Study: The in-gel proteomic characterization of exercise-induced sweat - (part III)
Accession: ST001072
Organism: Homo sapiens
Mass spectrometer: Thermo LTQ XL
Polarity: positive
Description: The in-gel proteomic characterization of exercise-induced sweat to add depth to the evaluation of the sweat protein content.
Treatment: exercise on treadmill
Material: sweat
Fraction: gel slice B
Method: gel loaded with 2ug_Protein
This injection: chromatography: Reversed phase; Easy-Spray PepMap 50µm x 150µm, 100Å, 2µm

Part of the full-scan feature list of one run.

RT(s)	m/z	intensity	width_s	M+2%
1800	853.886	1.3e4	32	-
1800	876.431	7.4e3	48	-
1800	747.386	3.5e3	95	-
1800	582.288	3.2e3	40	-
1800	471.074	3.0e3	87	-
1808	566.803	9.5e3	32	-
1808	979.934	5.8e3	24	-
1808	859.487	3.9e3	32	-
1808	890.231	1.9e3	79	-
1816	627.645	5.2e3	24	-
1816	948.471	2.2e3	48	-
1816	420.991	1.6e3	87	-
1816	491.051	1.5e3	87	-
1824	776.393	1.0e4	48	-
1824	559.308	9.2e3	24	-
1824	559.877	5.5e3	32	-
1824	560.077	5.3e3	47	-
1824	546.806	1.6e3	64	-
1832	756.425	1.3e4	24	-
1832	1006.519	7.2e3	39	-
1832	1477.170	5.3e3	32	-
1832	670.314	4.5e3	56	-
1840	628.631	9.6e3	24	-
1840	1485.984	7.4e3	24	-
1840	1485.653	6.0e3	32	-
1840	630.911	4.7e3	63	-
1840	691.327	1.5e3	63	-
1840	422.761	1.5e3	119	-
1848	1085.498	1.2e4	55	-
1856	582.318	1.2e4	24	-
1856	351.700	7.8e3	55	-
1856	359.204	5.2e3	47	-
1856	1114.239	3.4e3	47	-
1856	434.882	3.0e3	304	-
1856	352.238	2.5e3	111	-
1856	724.002	2.5e3	48	-
1864	512.197	1.6e3	120	-
1872	500.752	2.2e3	103	-
1879	392.145	4.1e3	31	-
1879	388.219	2.9e3	56	-
1887	562.669	8.3e3	32	-
1887	702.584	7.4e3	32	-
1887	562.469	6.6e3	56	-
1887	563.073	3.7e3	208	-
1887	399.347	1.9e3	176	-
1895	666.569	1.3e4	31	-
1895	702.834	8.4e3	32	-
1895	549.278	4.4e3	40	-
1895	545.261	3.4e3	47	-
1895	798.363	2.5e3	88	-
1895	523.033	2.1e3	55	-
1903	666.017	1.4e4	23	-
1903	666.821	1.3e4	31	-
1903	881.919	7.4e3	23	-
1903	688.333	6.6e3	80	-
1903	688.084	5.5e3	81	-
1903	687.833	4.5e3	40	-
1903	670.327	2.9e3	49	-
1911	854.389	1.6e4	40	-
1911	674.079	1.2e4	65	-
1911	905.907	1.0e4	63	-
1911	539.063	5.8e3	57	-
1911	539.464	4.6e3	89	-
1911	921.903	2.1e3	88	-
1919	673.829	8.9e3	57	-
1919	673.578	8.6e3	49	-
1919	641.715	5.2e3	65	-
1919	497.604	2.5e3	41	-
1919	1000.493	2.1e3	65	-
1927	637.648	1.6e4	25	-
1927	832.413	4.5e3	33	-
1927	951.481	2.0e3	57	-
1935	708.317	5.3e3	25	-
1935	815.214	2.0e3	65	-
1944	610.806	1.1e4	25	-
1944	652.319	1.0e4	65	-
1944	1020.536	8.4e3	25	-
1944	959.495	8.0e3	33	-
1944	561.299	7.1e3	25	-
1944	448.214	5.1e3	25	-
1944	667.571	3.7e3	121	-
1944	1119.529	3.6e3	73	-
1944	1006.444	3.6e3	49	-
1944	480.250	3.4e3	49	-
1944	644.823	2.6e3	41	-
1952	782.865	1.9e3	97	-
1952	359.063	1.5e3	57	-
1960	1204.822	6.0e3	32	-
1960	1204.153	5.5e3	32	-
1960	941.943	2.2e3	89	-
1968	752.113	9.0e3	32	-
1968	879.960	6.9e3	24	-
1968	837.716	4.8e3	24	-
1968	539.665	2.9e3	57	-
1976	1099.568	1.6e4	24	-
1976	733.716	8.8e3	24	-
1976	1024.480	3.6e3	40	-
1976	575.813	2.1e3	65	-
1984	844.414	7.7e3	88	-
1984	934.439	3.6e3	129	-
